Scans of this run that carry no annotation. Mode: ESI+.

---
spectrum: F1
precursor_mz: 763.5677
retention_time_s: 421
mz: [119.0838,123.0440,135.0817,184.1068,247.2444,269.1458,453.3440,463.2744,489.2854,507.2344,507.2717,548.2808,643.3931,699.4954,704.5060,759.5147,760.7756,761.5114]
rel_int: [100,50,47,46,45,80,47,58,46,63,55,61,51,53,46,66,46,84]

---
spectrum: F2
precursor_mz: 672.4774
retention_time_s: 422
mz: [109.1051,199.0973,347.2523,349.2689,365.1316,393.3026,397.2378,403.2471,433.2942,441.3193,559.3470,603.8077,613.4236,634.4661,668.4372,669.4280,670.4406,670.5308]
rel_int: [24,25,70,27,22,24,22,26,21,25,21,23,25,25,24,100,64,35]

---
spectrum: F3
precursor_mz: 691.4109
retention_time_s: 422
mz: [91.0597,161.0927,166.0879,345.1938,365.1376,367.1992,391.2079,417.2287,435.2136,491.3394,529.3510,571.4163,572.4172,573.5513,631.4366,687.4312,688.4667,689.4518]
rel_int: [18,17,33,22,20,19,37,25,19,19,20,55,18,21,23,19,28,100]

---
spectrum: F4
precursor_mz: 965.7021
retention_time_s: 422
mz: [126.0935,138.0378,191.2055,421.1780,487.3100,489.3509,491.3217,495.3315,629.4021,637.3915,649.4318,897.6078,961.5936,961.6389,962.6022,962.6136,962.6506,963.6335]
rel_int: [40,43,53,48,42,42,45,51,50,42,45,43,40,42,48,60,55,100]

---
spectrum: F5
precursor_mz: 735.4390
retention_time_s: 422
mz: [135.0812,184.0717,200.1481,265.1404,267.1115,271.1501,377.2392,411.2751,453.2538,481.2622,556.4664,575.3959,615.4402,616.4442,649.5464,731.4673,732.4785,733.4738]
rel_int: [29,30,21,27,31,21,21,27,27,29,28,24,100,30,21,29,44,97]

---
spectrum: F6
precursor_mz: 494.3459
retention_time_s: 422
mz: [95.0954,137.1375,170.0917,179.0851,183.0621,193.1600,204.9052,211.0939,219.1906,291.2447,292.9134,313.2698,359.2144,387.7787,417.3506,491.3321,492.3388,492.3948]
rel_int: [26,23,24,23,34,24,24,58,26,24,28,29,39,24,24,100,86,28]

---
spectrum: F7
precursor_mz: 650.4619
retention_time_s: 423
mz: [165.8650,265.1034,283.2610,295.1536,303.2332,325.2021,337.1097,375.2179,441.3624,442.3227,460.2727,467.3433,594.3867,632.4020,647.3557,647.4421,648.3351,648.4265]
rel_int: [19,22,21,19,21,26,22,25,28,25,19,21,31,30,50,100,38,49]

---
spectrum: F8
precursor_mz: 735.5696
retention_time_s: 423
mz: [142.9497,159.1175,209.0764,241.0981,277.1458,350.1983,379.2037,416.2178,457.3451,509.3308,613.3923,615.4417,640.5966,713.4524,731.4816,732.4489,732.4929,733.4846]
rel_int: [19,19,19,18,24,16,20,18,19,16,19,39,15,25,18,24,37,100]

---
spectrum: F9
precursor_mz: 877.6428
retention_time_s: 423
mz: [95.0863,113.0704,115.1052,137.1048,184.0674,249.1491,277.2318,319.1439,331.1959,348.1851,439.2260,462.3014,521.3412,819.4969,846.5056,874.5539,875.4623,875.5791]
rel_int: [23,23,22,24,27,23,23,39,25,25,22,23,30,22,22,26,22,100]

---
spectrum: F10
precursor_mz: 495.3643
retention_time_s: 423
mz: [91.0539,109.0988,161.1015,167.1043,193.0936,243.0845,248.0924,291.8762,310.2124,319.2230,333.2035,349.2624,370.2730,381.7171,452.2744,477.3005,492.3461,493.3466]
rel_int: [43,39,45,38,39,41,43,40,48,45,41,48,37,39,38,41,59,100]

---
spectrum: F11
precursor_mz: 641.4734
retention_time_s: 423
mz: [135.1143,149.1302,261.1375,279.1888,317.1997,345.2001,347.2103,418.2650,454.3551,455.3432,593.3596,621.3871,622.1541,623.4266,637.4208,638.3882,638.4453,639.4152]
rel_int: [22,27,32,23,26,28,24,25,23,32,25,28,26,28,28,40,34,100]

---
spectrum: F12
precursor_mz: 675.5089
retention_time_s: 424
mz: [107.0912,189.1203,213.1111,249.1429,253.2527,316.1776,347.2615,377.2198,419.2286,431.2815,456.2331,577.4299,588.4341,641.4323,671.9200,672.4402,673.0639,673.4448]
rel_int: [49,51,48,59,49,53,77,100,91,64,52,50,49,61,66,54,51,95]

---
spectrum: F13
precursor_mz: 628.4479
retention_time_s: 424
mz: [157.1047,193.1167,209.1251,273.2204,291.1599,337.2304,347.2514,359.2096,421.3387,422.3502,439.3655,568.3769,611.4177,613.3995,621.4240,624.8705,625.4076,626.3954]
rel_int: [57,50,52,35,42,36,45,41,42,36,46,42,39,37,39,44,100,46]

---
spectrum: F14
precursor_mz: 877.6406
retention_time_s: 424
mz: [125.1018,190.1236,321.2461,381.1871,437.2129,461.3326,475.2870,493.4222,509.3368,512.2525,521.3420,689.4861,859.5016,873.5383,874.5372,874.5820,875.5568,875.5730]
rel_int: [27,27,34,26,28,33,33,25,32,25,30,25,28,46,48,33,100,44]

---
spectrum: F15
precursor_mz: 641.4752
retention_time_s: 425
mz: [125.0818,175.1551,223.2337,337.2487,343.1880,345.2003,370.2488,443.3367,501.2940,590.4908,593.3672,606.3882,606.8919,607.3958,621.0735,638.4008,639.4045,639.9158]
rel_int: [27,27,27,34,30,49,27,27,32,28,28,86,39,39,27,59,94,100]

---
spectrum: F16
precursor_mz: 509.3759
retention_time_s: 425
mz: [107.0934,109.1030,119.0897,121.1040,165.0957,171.1177,175.1196,197.0724,207.1000,207.1229,231.2099,273.2664,309.2011,313.2566,455.3586,489.3095,507.3337,507.3704]
rel_int: [41,63,45,42,48,38,41,54,43,46,38,38,65,40,52,49,100,47]

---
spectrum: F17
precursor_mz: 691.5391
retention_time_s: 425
mz: [179.1410,217.1640,277.1326,283.1636,319.1440,347.2490,377.2342,417.2735,519.3676,531.3195,547.3653,574.5282,577.4012,599.8588,627.4581,647.4277,687.4395,689.4554]
rel_int: [27,25,30,26,27,28,46,28,45,28,28,28,30,26,26,26,26,100]

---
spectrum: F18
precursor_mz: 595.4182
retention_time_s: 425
mz: [124.0630,155.1071,177.1318,191.1010,224.1528,283.1650,285.1212,305.1443,306.8976,341.1638,351.2313,448.2533,477.3094,529.3791,588.2991,593.3687,593.4077,593.5245]
rel_int: [34,36,33,32,34,33,46,32,39,40,32,36,35,32,42,90,100,49]

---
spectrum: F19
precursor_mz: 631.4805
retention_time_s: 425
mz: [95.0883,131.0858,175.1278,207.1344,219.1318,253.1072,321.2457,333.1886,375.2006,447.2908,505.3312,565.3562,617.4561,621.4129,628.4048,628.9150,629.4099,629.8975]
rel_int: [13,17,13,21,13,13,18,18,50,16,17,13,13,17,78,40,100,27]

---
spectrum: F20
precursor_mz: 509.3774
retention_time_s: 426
mz: [93.0746,109.0992,115.0711,125.9328,137.1375,162.9811,177.1742,183.0237,188.0182,193.1231,197.0754,215.1058,275.1103,313.2797,326.1844,393.2843,465.3080,507.3470]
rel_int: [23,26,25,26,25,25,27,25,27,26,100,28,27,100,27,25,37,68]

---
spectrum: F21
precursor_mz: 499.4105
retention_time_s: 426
mz: [107.0840,131.0798,135.1169,147.1179,149.1321,161.1335,171.1168,173.1334,175.1482,187.1506,189.1668,190.1656,191.1802,203.1785,217.1973,379.3386,439.3535,497.3423]
rel_int: [25,20,25,26,33,47,18,21,100,29,53,24,33,19,19,19,23,32]

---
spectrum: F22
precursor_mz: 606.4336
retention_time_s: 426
mz: [54.9986,125.0941,183.1206,260.2819,275.2093,281.0260,283.2626,295.2220,319.2023,350.0434,365.1360,391.3701,503.2995,537.6422,590.4715,603.4392,604.3948,604.4456]
rel_int: [12,23,15,13,13,14,43,21,21,13,36,13,13,12,17,100,32,46]

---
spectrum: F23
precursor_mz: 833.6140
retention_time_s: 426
mz: [184.0731,223.1357,391.2796,426.2949,433.2039,463.3438,465.3345,509.3431,510.3403,535.3217,551.2948,633.4247,719.4769,830.2344,830.4915,830.5659,831.4955,831.5623]
rel_int: [75,50,42,53,50,54,44,47,55,53,64,50,46,42,46,59,52,100]

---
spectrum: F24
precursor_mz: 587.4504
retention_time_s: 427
mz: [149.1182,149.1352,167.1069,180.0818,192.0175,217.1669,261.1442,308.1635,331.1741,349.1865,368.8396,381.2086,421.2516,475.3384,584.3784,584.8826,585.3826,585.8891]
rel_int: [6,6,7,8,6,7,7,6,15,6,7,6,8,7,100,62,54,19]

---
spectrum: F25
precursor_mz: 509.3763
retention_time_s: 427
mz: [137.1538,143.0814,173.1333,185.1378,191.1777,197.0795,203.1400,214.1445,247.1632,257.2606,261.1489,312.0154,313.2729,323.2890,375.2952,393.3110,506.3611,507.3305]
rel_int: [23,29,27,35,48,100,39,24,24,28,35,25,82,25,28,25,26,64]

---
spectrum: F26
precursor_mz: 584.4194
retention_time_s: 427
mz: [175.1314,203.1527,213.1160,261.1480,293.1776,297.2894,315.2907,377.2818,396.3353,472.5208,560.2472,565.3428,565.3980,566.6053,580.8458,581.3998,581.7146,582.3796]
rel_int: [39,41,41,39,60,41,37,44,48,38,39,45,49,39,51,100,43,51]

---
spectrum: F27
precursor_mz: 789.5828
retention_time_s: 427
mz: [173.0560,184.0731,211.1473,251.2378,271.1077,335.2565,404.2440,447.2645,485.2846,507.2766,565.3604,659.4313,673.4322,785.4073,786.0481,786.4700,786.5509,787.5029]
rel_int: [43,79,41,40,55,39,67,44,74,48,43,39,43,44,100,41,52,90]

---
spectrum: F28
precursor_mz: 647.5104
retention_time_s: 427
mz: [72.0878,109.0998,137.1073,140.0615,151.1077,151.1552,165.1283,180.0951,375.2104,402.3112,445.2844,477.3224,529.3522,530.3589,565.4178,627.4382,645.4245,645.5360]
rel_int: [43,56,45,48,55,43,48,42,70,48,45,55,50,58,42,48,100,60]

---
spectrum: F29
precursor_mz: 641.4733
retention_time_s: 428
mz: [116.9839,122.0073,227.1269,333.1628,345.2034,377.3204,422.3578,435.3245,455.3448,532.3252,610.4005,621.0588,621.8965,638.4105,638.4272,638.4625,639.3461,639.4169]
rel_int: [37,39,41,48,43,41,44,45,47,40,38,43,37,59,85,52,41,100]

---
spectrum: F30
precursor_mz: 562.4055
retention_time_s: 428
mz: [111.0811,197.0962,233.1161,235.1278,251.0829,253.1168,261.1513,307.1173,357.2197,396.7705,407.2284,463.7867,558.8429,559.3475,559.4141,560.2399,560.4208,560.8885]
rel_int: [4,4,7,5,4,4,4,5,4,4,5,4,4,6,100,4,48,4]

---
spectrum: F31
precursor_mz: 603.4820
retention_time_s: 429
mz: [105.0373,111.9462,129.0697,134.0648,155.1022,219.1408,227.1850,246.1608,247.1390,292.1662,305.1703,314.1337,321.7357,351.1532,430.2158,465.2973,574.0377,601.4158]
rel_int: [45,31,31,42,53,33,32,33,49,59,35,33,32,38,47,33,37,100]

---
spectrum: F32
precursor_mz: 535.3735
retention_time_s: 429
mz: [97.0648,108.9494,109.0968,123.0860,182.0754,224.1261,226.1999,229.1254,233.1211,234.1067,249.1116,283.2655,329.2950,393.2270,475.3144,477.1489,532.3633,533.3467]
rel_int: [29,28,28,25,31,26,25,25,27,26,35,46,30,35,43,28,29,100]

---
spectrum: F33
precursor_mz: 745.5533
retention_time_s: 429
mz: [123.0816,169.1078,193.1215,206.1823,273.1088,307.1471,353.1843,405.3005,412.7366,447.2895,463.2603,505.3495,663.4002,728.7216,742.4926,742.5314,743.1792,743.4680]
rel_int: [33,40,50,32,34,33,36,37,31,47,37,37,36,35,36,44,37,100]

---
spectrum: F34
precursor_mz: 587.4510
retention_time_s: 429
mz: [75.9680,125.0618,145.1008,162.1066,169.0845,187.0244,261.1417,313.2674,314.8355,316.1565,317.1705,321.2401,372.9453,421.2396,513.2164,584.3821,584.8847,585.3885]
rel_int: [49,63,53,54,48,95,96,49,49,71,78,71,48,78,50,98,78,100]

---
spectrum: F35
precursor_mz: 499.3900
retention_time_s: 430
mz: [48.9483,95.0507,105.0678,153.0928,163.1513,171.1151,181.1641,203.1796,217.1347,239.8894,251.0928,259.1475,268.3024,272.2549,461.1906,479.3531,497.3249,497.3622]
rel_int: [73,70,64,71,100,61,63,79,74,74,66,64,68,63,99,63,85,86]

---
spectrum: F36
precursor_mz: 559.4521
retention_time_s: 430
mz: [88.8624,119.0817,149.1018,219.0582,233.1085,261.1535,263.1180,289.1073,295.2221,301.2087,302.2251,307.8250,315.1635,323.2497,493.3574,501.3462,556.4016,557.3710]
rel_int: [25,26,25,33,28,34,26,44,37,100,56,26,34,30,36,32,49,73]

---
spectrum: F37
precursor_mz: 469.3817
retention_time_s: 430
mz: [91.0692,111.0833,133.1063,133.1223,139.0759,143.0901,157.0829,170.0762,185.1309,191.1863,233.1613,239.2355,329.6992,333.1565,407.0958,409.3498,466.3351,467.3349]
rel_int: [29,28,31,47,36,30,43,29,36,33,31,32,31,32,29,31,48,100]

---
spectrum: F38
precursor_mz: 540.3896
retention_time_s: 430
mz: [135.1167,147.0781,187.1222,225.0811,233.1228,237.2326,245.1434,356.2917,442.3784,465.3181,466.3198,497.3219,507.4347,521.3815,525.3757,537.3665,538.3754,538.4587]
rel_int: [19,23,18,18,17,16,20,19,16,22,24,20,16,19,19,100,82,16]

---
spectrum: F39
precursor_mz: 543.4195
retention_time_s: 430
mz: [61.9307,104.9842,184.0745,194.1203,247.1382,290.1463,313.2742,333.2036,339.2712,345.2124,397.2101,403.2691,430.3157,469.4567,475.3387,540.3505,540.8505,541.3614]
rel_int: [21,21,21,33,23,22,27,22,29,23,25,22,22,24,27,75,57,100]

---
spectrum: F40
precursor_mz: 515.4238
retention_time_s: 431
mz: [47.9820,95.0874,131.0790,145.1048,202.1230,239.2350,240.2394,248.1317,257.2483,258.2495,266.1341,267.1407,275.1202,275.2581,319.2247,397.2754,512.3506,513.3560]
rel_int: [13,14,13,14,26,28,17,12,100,17,18,19,13,16,16,16,15,38]

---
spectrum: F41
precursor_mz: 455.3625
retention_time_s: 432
mz: [91.0103,93.0707,111.0454,121.1090,145.1120,166.0187,208.1631,222.1387,251.9853,313.2713,341.7591,374.8830,387.2484,412.4939,424.3100,448.0722,452.3340,453.3134]
rel_int: [66,53,56,51,49,58,52,49,50,100,76,50,81,56,48,50,73,95]

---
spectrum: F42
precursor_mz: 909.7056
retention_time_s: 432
mz: [165.0936,209.0822,227.1308,367.2487,369.2040,392.2439,411.3082,481.3471,509.3367,521.3455,533.3809,565.3624,631.4058,905.6125,906.5641,906.6106,907.5172,907.5914]
rel_int: [45,36,35,45,37,36,47,51,38,37,37,34,36,39,65,53,46,100]

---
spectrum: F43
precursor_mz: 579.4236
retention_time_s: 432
mz: [64.8937,93.0707,149.0914,171.0961,185.1018,265.0992,267.1198,267.1505,301.2022,301.2420,441.2315,476.3236,517.3949,561.3457,576.3525,576.3905,576.4329,577.3948]
rel_int: [12,13,13,13,14,19,100,20,15,13,25,13,17,20,17,25,22,59]

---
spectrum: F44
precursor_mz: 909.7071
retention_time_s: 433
mz: [264.1817,311.1916,438.2476,441.2248,465.3079,481.3409,521.3416,522.3351,531.3378,563.4042,564.3811,578.9077,743.8950,905.5929,906.5735,906.6237,907.5789,907.6177]
rel_int: [26,25,29,39,27,27,34,31,24,33,29,25,26,46,60,31,100,56]

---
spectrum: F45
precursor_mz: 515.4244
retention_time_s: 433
mz: [107.0914,111.0721,135.1167,157.0832,163.1234,172.0712,175.8454,192.1199,213.1055,215.1089,315.1566,317.1706,379.9906,390.2735,497.2331,499.3210,512.3598,513.3799]
rel_int: [40,42,42,69,44,42,45,45,75,44,46,51,40,42,40,40,61,100]

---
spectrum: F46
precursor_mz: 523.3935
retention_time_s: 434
mz: [111.0140,147.0830,153.0092,209.0791,211.0940,212.0957,245.1418,249.1870,256.2777,267.1169,271.1864,313.2745,313.3166,314.2810,335.2527,386.2299,396.3825,521.3456]
rel_int: [5,7,5,44,100,9,7,5,5,16,6,51,5,15,10,7,5,49]

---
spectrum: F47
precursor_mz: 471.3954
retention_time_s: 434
mz: [56.0448,97.0628,98.0764,129.9840,151.1577,152.0465,157.0799,160.1050,173.0796,177.1134,207.1631,215.9117,297.2142,322.1532,333.2510,381.3641,418.3347,469.0434]
rel_int: [78,90,83,77,83,80,73,73,83,97,72,73,75,85,80,75,87,100]

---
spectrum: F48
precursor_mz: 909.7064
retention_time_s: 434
mz: [169.0871,241.1509,267.1182,345.1662,395.3894,411.2956,451.3281,513.3132,523.3630,526.3354,529.2331,566.3264,583.3296,905.6083,906.2280,906.5885,906.6613,907.5965]
rel_int: [67,49,100,64,50,53,61,52,91,54,54,50,55,88,55,95,59,52]

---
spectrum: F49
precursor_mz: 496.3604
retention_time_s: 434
mz: [73.0449,95.0534,97.0295,125.0968,149.1013,171.1036,175.8849,213.1181,223.1404,227.1304,291.3094,313.2724,321.3150,377.2717,458.9005,481.3505,493.3460,494.3451]
rel_int: [40,41,38,71,40,59,42,41,41,41,38,55,49,50,41,45,100,72]

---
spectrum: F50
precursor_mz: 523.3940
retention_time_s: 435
mz: [58.9991,78.0288,96.0876,103.0777,109.0996,178.7793,203.1868,209.0795,211.0951,212.0961,257.2422,267.1163,313.1617,313.2710,314.2722,316.2803,324.7496,521.3451]
rel_int: [6,6,6,10,7,6,6,34,100,10,18,25,9,60,12,6,7,71]

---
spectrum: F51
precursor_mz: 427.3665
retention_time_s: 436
mz: [100.0656,109.1000,111.0832,117.0722,123.1213,132.0965,144.0815,153.0806,159.1101,160.9843,173.1345,188.1574,219.1996,252.0802,285.1818,311.3003,368.3855,425.3719]
rel_int: [79,64,75,64,71,64,66,64,62,60,71,75,62,81,74,75,60,100]

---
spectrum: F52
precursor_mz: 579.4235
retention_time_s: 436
mz: [103.0858,175.1104,219.1732,247.2136,267.1170,268.1191,287.3047,313.2710,323.1463,334.1810,388.3195,405.2644,446.8694,506.3649,523.3668,576.3948,577.3126,577.3959]
rel_int: [23,28,24,23,68,24,24,23,44,24,23,33,22,25,29,48,25,100]

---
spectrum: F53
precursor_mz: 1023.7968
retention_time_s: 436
mz: [209.0788,211.0936,245.1359,265.1052,267.1203,268.1255,299.2574,313.2748,519.3502,520.3703,521.3442,522.3464,523.3605,524.3629,525.3641,1019.6232,1019.6882,1021.6484]
rel_int: [5,10,1,1,3,2,1,5,1,1,37,12,100,28,6,2,1,2]

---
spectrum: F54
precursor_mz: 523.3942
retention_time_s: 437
mz: [156.9554,170.1101,171.1011,209.0776,210.0818,211.0947,245.1354,257.2495,267.1180,268.1258,300.2182,313.2750,314.2770,335.2599,407.2728,446.3318,520.3565,521.3452]
rel_int: [3,3,3,21,3,35,5,4,24,6,3,35,6,5,3,3,3,100]

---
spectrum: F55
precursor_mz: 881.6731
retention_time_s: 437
mz: [144.0744,145.1086,313.2809,353.2395,381.1971,383.3124,465.3293,521.3473,522.3617,523.3593,524.3646,587.3575,716.2786,863.5421,878.5369,879.1818,879.5313,879.5745]
rel_int: [15,18,15,19,14,30,23,19,15,100,33,19,15,17,27,15,18,37]

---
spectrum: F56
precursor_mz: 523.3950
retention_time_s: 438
mz: [93.0727,97.1015,99.1031,125.0936,171.0980,202.7986,205.2100,209.0792,211.0939,212.0962,227.1322,245.1443,265.1007,267.1202,282.9630,313.2713,335.2573,521.3446]
rel_int: [5,6,4,6,6,4,5,12,25,4,5,6,10,16,5,21,5,100]

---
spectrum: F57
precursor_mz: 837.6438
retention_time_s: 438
mz: [263.8522,277.1307,291.1991,307.1487,337.1047,365.2307,437.3143,479.2754,493.3563,505.3376,521.3415,523.3637,531.3628,551.3877,675.4951,833.5400,835.5637,836.0430]
rel_int: [33,31,35,35,40,32,33,44,31,32,31,94,32,31,31,40,100,45]

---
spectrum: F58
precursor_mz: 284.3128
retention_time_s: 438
mz: [88.0731,89.0556,93.9400,95.0961,97.0648,124.0831,126.1003,126.9100,138.0613,156.9780,158.1659,158.9722,159.1603,172.1668,174.0647,200.1989,212.9067,214.2104]
rel_int: [83,74,71,72,78,69,100,78,78,85,97,78,98,97,83,95,76,79]

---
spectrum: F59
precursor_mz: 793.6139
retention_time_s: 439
mz: [184.0756,249.1023,280.1270,295.1436,313.2708,373.2299,431.2570,439.3432,485.2739,486.2969,492.3277,535.3466,536.2969,778.5347,790.5206,791.0522,791.5259,791.9727]
rel_int: [73,34,34,44,47,45,40,46,34,44,34,41,34,34,53,35,100,37]

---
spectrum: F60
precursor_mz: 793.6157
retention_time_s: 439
mz: [117.0376,133.1009,135.0849,184.0706,201.1310,265.1474,352.2417,373.2401,475.3083,501.2893,542.3367,604.3867,690.4260,728.5168,745.7230,758.1338,789.5007,791.5220]
rel_int: [23,32,23,30,27,28,25,29,26,24,23,35,25,24,25,26,41,100]

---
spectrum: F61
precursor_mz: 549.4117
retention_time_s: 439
mz: [150.9767,162.0886,169.0875,211.0950,221.1239,233.1114,235.1230,254.2029,263.0869,267.1216,295.2082,319.2185,339.2769,347.2250,354.4060,518.2059,535.3527,547.3552]
rel_int: [38,30,30,79,33,33,47,29,28,39,33,28,71,32,28,31,31,100]

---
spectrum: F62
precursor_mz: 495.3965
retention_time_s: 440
mz: [107.0871,119.0512,123.0757,149.1035,174.0828,183.0957,185.8132,205.1272,209.1339,211.1344,224.1199,236.2472,239.1302,242.1274,313.2729,337.3105,345.8369,492.3535]
rel_int: [49,37,50,40,34,74,32,32,38,39,33,33,43,32,100,40,34,62]

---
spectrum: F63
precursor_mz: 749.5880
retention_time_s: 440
mz: [109.0635,137.1398,175.1392,295.1467,402.2312,410.2673,419.2417,498.2537,672.6199,691.4902,719.1808,734.5837,745.5027,745.5720,746.5104,746.8114,747.5085,747.9485]
rel_int: [27,29,27,27,32,27,58,27,28,28,30,35,35,68,36,29,100,27]

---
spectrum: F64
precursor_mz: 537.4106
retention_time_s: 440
mz: [92.0643,96.0544,101.0605,109.1133,130.0791,179.0743,225.1183,243.1403,269.2607,281.1339,284.1749,333.9044,339.2380,347.8404,407.4928,452.2997,534.3372,535.3624]
rel_int: [25,25,22,27,22,24,22,23,27,33,22,27,25,23,26,22,32,100]

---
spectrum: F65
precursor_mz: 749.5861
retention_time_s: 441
mz: [199.1392,220.1100,253.1101,402.2404,421.2534,447.3429,505.3497,559.3453,610.5424,615.4609,702.4464,730.4178,745.4905,745.5303,745.9059,746.5291,747.4388,747.4951]
rel_int: [28,28,31,29,37,29,44,32,32,46,39,29,43,58,42,45,33,100]

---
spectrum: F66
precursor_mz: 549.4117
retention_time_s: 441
mz: [101.0265,111.0788,113.1317,143.0852,156.0978,193.0410,194.1921,209.0801,210.0839,211.0934,267.1197,305.1384,305.2066,319.2219,457.6567,513.0580,537.2545,547.3575]
rel_int: [14,13,14,13,13,16,13,18,14,29,19,17,15,20,14,14,15,100]

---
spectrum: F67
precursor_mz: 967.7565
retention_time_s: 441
mz: [313.2880,449.3300,463.3396,485.2478,491.3360,491.3923,495.3645,496.3690,497.3700,499.3610,500.3398,547.3478,573.3700,583.3267,587.3934,963.6477,964.6573,965.6424]
rel_int: [7,10,8,11,7,7,100,35,10,7,8,7,8,7,9,9,8,19]

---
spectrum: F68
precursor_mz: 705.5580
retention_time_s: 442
mz: [105.0717,323.1421,392.2494,419.2740,454.3021,545.0629,549.3773,571.3466,670.5634,702.4677,703.4567,703.7872]
rel_int: [37,31,31,40,31,36,31,33,32,59,100,34]

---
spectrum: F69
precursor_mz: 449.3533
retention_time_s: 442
mz: [91.0558,145.0496,155.0029,160.0846,161.1456,173.1866,182.0832,201.1658,221.1142,221.1852,227.1516,235.1603,253.2620,284.2116,314.2601,323.2564,447.3136,447.3366]
rel_int: [79,91,89,80,95,95,79,95,100,96,87,82,80,87,98,89,95,86]

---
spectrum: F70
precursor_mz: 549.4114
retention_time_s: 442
mz: [117.0440,121.0426,125.0972,135.0264,138.0587,197.1238,198.1162,209.0809,265.1065,267.1632,268.1458,298.8030,300.0728,361.2330,375.2639,485.2499,546.8611,547.3630]
rel_int: [19,20,21,19,20,22,19,28,29,20,19,19,24,19,21,25,20,100]

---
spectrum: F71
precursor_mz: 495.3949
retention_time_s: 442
mz: [87.9815,93.0706,97.0764,111.0411,171.1190,198.1134,227.0587,243.1495,247.1222,268.3281,283.2737,315.1667,427.2845,428.3292,479.5184,492.3356,492.3714,493.3481]
rel_int: [30,27,28,31,28,31,33,30,29,29,32,31,32,43,33,37,89,100]

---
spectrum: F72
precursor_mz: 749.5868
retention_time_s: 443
mz: [127.0733,147.1141,163.1282,185.1171,277.1853,279.1255,366.1555,371.2836,421.3981,597.3914,728.5218,730.7832,731.5000,734.4347,745.4628,745.5068,746.5036,747.5129]
rel_int: [41,38,39,40,61,37,39,41,41,45,38,40,41,45,41,46,68,100]

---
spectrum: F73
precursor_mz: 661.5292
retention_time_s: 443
mz: [153.0877,383.2413,389.2308,403.2366,659.4420,659.7620]
rel_int: [36,35,36,47,100,51]

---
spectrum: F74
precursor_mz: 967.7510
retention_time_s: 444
mz: [381.2042,449.3222,450.3228,451.3444,455.3440,485.2480,495.3626,547.3638,549.3676,567.3479,631.4036,963.6149,963.6601,964.5812,964.6459,964.6917,965.6237,965.6597]
rel_int: [19,100,43,23,52,22,17,23,18,17,18,19,20,24,19,22,37,28]

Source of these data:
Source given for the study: LapTop
Acquired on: maXis
Study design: 47 runs from 96-well plate positions, measured on a maXis instrument.
Study: LapTop v2
